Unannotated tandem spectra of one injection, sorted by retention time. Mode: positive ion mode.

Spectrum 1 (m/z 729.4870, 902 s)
157.127 = 26
206.888 = 29
276.096 = 33
331.257 = 58
389.253 = 54
425.323 = 29
487.470 = 32
509.473 = 30
525.841 = 26
575.358 = 26
625.281 = 48
642.445 = 81
663.598 = 38
680.476 = 29
688.978 = 32
689.555 = 43
729.477 = 100

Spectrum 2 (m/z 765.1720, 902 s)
218.916 = 14
237.140 = 23
288.213 = 15
369.377 = 39
373.098 = 14
397.286 = 13
432.125 = 15
460.263 = 18
487.468 = 13
523.234 = 16
572.195 = 22
639.961 = 16
681.567 = 38
686.540 = 16
719.564 = 13
724.475 = 16
724.521 = 19
765.171 = 100

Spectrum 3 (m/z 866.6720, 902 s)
117.087 = 5
117.101 = 8
547.421 = 6
563.390 = 7
614.179 = 4
637.298 = 7
669.533 = 6
673.530 = 7
777.020 = 6
779.764 = 5
800.505 = 8
830.690 = 6
833.964 = 6
846.545 = 5
846.865 = 5
858.682 = 7
866.677 = 100

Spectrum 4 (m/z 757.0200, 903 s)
199.809 = 9
275.132 = 9
281.062 = 12
381.205 = 39
382.250 = 11
401.224 = 24
429.091 = 15
479.269 = 9
549.206 = 11
650.043 = 11
673.499 = 8
674.950 = 8
695.088 = 17
712.408 = 8
739.633 = 9
757.014 = 100

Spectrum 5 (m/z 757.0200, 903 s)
207.072 = 4
212.111 = 4
375.232 = 5
424.160 = 6
537.503 = 4
642.429 = 7
656.197 = 5
677.511 = 5
689.519 = 5
719.622 = 4
728.002 = 4
753.840 = 4
757.027 = 100

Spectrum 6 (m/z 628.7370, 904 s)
89.059 = 24
133.090 = 100
177.107 = 21
187.011 = 18
284.167 = 18
295.186 = 37
305.006 = 18
345.261 = 20
355.143 = 27
472.854 = 19
524.330 = 22
540.489 = 35
542.435 = 23
547.988 = 21
553.248 = 20
569.322 = 22
583.444 = 18

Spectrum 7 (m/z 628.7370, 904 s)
90.068 = 37
133.083 = 27
177.106 = 36
178.111 = 26
248.251 = 26
259.132 = 56
343.243 = 49
415.258 = 100
429.276 = 25
442.301 = 26
533.762 = 41
553.229 = 40

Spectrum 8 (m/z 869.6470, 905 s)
243.154 = 15
313.314 = 10
378.012 = 10
585.245 = 8
599.386 = 8
716.961 = 8
719.541 = 17
733.652 = 13
778.563 = 10
784.180 = 12
786.031 = 9
795.533 = 8
802.567 = 11
814.626 = 10
822.507 = 9
825.748 = 11
850.051 = 14
869.640 = 100

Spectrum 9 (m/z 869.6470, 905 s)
207.119 = 10
275.232 = 8
367.078 = 8
556.749 = 9
746.518 = 10
760.175 = 10
769.437 = 9
773.226 = 10
839.560 = 13
869.638 = 100

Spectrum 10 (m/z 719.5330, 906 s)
183.071 = 100
197.073 = 60
227.124 = 51
253.136 = 54
301.063 = 60
301.075 = 57
435.021 = 77
442.255 = 57
460.275 = 57
491.338 = 66
545.399 = 74
591.200 = 69
650.422 = 54
661.514 = 71

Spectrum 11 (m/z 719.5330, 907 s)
96.923 = 41
123.125 = 54
271.090 = 41
283.278 = 100
310.074 = 54
310.291 = 43
365.232 = 80
369.025 = 50
461.001 = 65
463.302 = 39
477.310 = 43
546.366 = 46
546.467 = 39
546.635 = 41
679.430 = 46
684.526 = 61

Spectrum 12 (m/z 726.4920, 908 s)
166.132 = 22
206.088 = 19
392.220 = 19
411.316 = 23
481.350 = 22
488.995 = 19
585.473 = 20
585.500 = 21
586.503 = 23
671.979 = 57
683.435 = 17
684.463 = 19
685.417 = 45
685.445 = 19
686.427 = 62
686.446 = 42
724.692 = 18
726.490 = 100

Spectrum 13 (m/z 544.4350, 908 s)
104.111 = 92
147.119 = 100
171.007 = 33
177.119 = 43
207.133 = 32
232.064 = 32
279.095 = 32
284.983 = 30
293.169 = 33
315.673 = 50
391.051 = 33
444.168 = 47
487.394 = 60
508.320 = 30
509.301 = 37
517.310 = 32
527.369 = 42

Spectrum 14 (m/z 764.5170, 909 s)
100.113 = 10
133.088 = 9
138.096 = 11
258.166 = 11
353.347 = 10
371.152 = 12
423.401 = 10
432.880 = 10
467.383 = 11
606.889 = 9
638.926 = 10
681.059 = 10
728.564 = 11
728.626 = 21
764.526 = 100

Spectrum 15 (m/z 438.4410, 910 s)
89.064 = 62
107.966 = 79
155.181 = 76
275.271 = 76
290.032 = 100
327.168 = 79
354.703 = 79
368.383 = 74
368.395 = 60
369.385 = 62
391.169 = 66

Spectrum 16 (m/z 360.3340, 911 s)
91.050 = 45
136.114 = 68
188.013 = 64
246.218 = 43
247.227 = 100
319.065 = 61
360.338 = 55

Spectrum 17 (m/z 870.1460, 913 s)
163.108 = 6
205.045 = 4
397.142 = 5
451.016 = 4
563.312 = 7
593.588 = 5
603.104 = 5
733.292 = 5
824.537 = 6
832.452 = 4
870.143 = 100

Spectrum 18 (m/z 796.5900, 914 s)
283.258 = 9
341.829 = 8
367.086 = 9
370.127 = 8
372.244 = 10
571.021 = 17
611.464 = 12
650.456 = 10
650.478 = 14
671.388 = 10
696.918 = 8
755.885 = 8
756.482 = 8
774.491 = 12
779.501 = 11
796.580 = 100

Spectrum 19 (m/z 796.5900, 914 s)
216.922 = 5
341.344 = 5
421.948 = 6
509.157 = 18
560.373 = 5
564.381 = 4
565.370 = 6
625.536 = 5
661.543 = 5
672.559 = 5
686.039 = 4
713.208 = 5
713.591 = 8
719.950 = 5
723.534 = 9
768.493 = 5
769.509 = 5
796.585 = 100

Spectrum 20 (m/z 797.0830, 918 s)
281.061 = 61
286.938 = 100
335.134 = 47
366.889 = 50
421.116 = 47
438.289 = 47
504.983 = 68
628.068 = 53
666.833 = 82
756.920 = 47
756.966 = 47
761.579 = 55
769.512 = 55
782.326 = 47

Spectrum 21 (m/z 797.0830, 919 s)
180.887 = 5
214.136 = 6
233.183 = 5
233.222 = 5
337.236 = 5
343.938 = 8
407.193 = 9
473.973 = 9
626.891 = 5
645.835 = 9
665.663 = 5
717.036 = 8
749.590 = 7
750.509 = 10
759.570 = 5
761.680 = 8
781.016 = 14
797.091 = 100

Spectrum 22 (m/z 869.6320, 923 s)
81.028 = 3
402.227 = 3
531.439 = 3
622.247 = 3
642.399 = 4
667.526 = 3
723.811 = 8
801.712 = 7
808.677 = 4
823.512 = 4
847.567 = 3
851.764 = 5
869.637 = 100

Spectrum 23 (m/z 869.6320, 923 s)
203.141 = 8
215.134 = 9
393.194 = 8
551.312 = 7
555.376 = 8
576.164 = 8
599.907 = 6
685.570 = 7
718.482 = 7
763.490 = 7
782.992 = 20
786.958 = 8
788.934 = 6
835.820 = 6
869.642 = 100

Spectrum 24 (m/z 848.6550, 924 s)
189.013 = 4
360.008 = 2
508.946 = 3
541.019 = 2
621.377 = 3
787.041 = 2
819.325 = 3
838.414 = 5
848.660 = 100

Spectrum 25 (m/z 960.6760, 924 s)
69.041 = 6
522.786 = 11
533.013 = 6
569.240 = 9
751.492 = 7
834.601 = 6
838.789 = 6
846.611 = 10
871.501 = 6
876.998 = 6
926.383 = 6
940.869 = 8
960.667 = 100

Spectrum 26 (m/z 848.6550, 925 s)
137.029 = 45
160.143 = 79
572.309 = 43
576.407 = 48
602.413 = 52
605.076 = 43
634.520 = 55
703.165 = 45
737.483 = 100
778.090 = 57

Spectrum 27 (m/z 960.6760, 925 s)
117.088 = 26
401.301 = 23
700.981 = 27
704.527 = 20
721.733 = 52
852.608 = 100
897.890 = 20
939.687 = 23
960.690 = 81

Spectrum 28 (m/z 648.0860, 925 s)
252.966 = 13
328.328 = 12
377.266 = 13
427.160 = 11
432.507 = 10
446.337 = 10
492.315 = 10
513.289 = 10
547.540 = 12
566.950 = 11
567.938 = 9
613.567 = 9
648.084 = 100

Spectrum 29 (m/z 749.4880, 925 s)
103.074 = 17
177.109 = 19
238.179 = 17
255.237 = 25
267.102 = 28
283.262 = 40
360.780 = 31
362.264 = 15
429.276 = 17
450.128 = 21
468.347 = 17
519.615 = 17
548.399 = 15
555.548 = 18
604.511 = 17
622.936 = 31
677.516 = 26
749.489 = 100

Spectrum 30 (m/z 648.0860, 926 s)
268.285 = 15
405.296 = 13
422.511 = 13
538.373 = 20
540.869 = 16
547.343 = 21
565.288 = 16
648.084 = 100

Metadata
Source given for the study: cover crops
Preparation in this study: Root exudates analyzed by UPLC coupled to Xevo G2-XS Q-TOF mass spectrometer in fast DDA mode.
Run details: material: root exudate
Data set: CoverCrop RootExudates LCMS/MS DDA
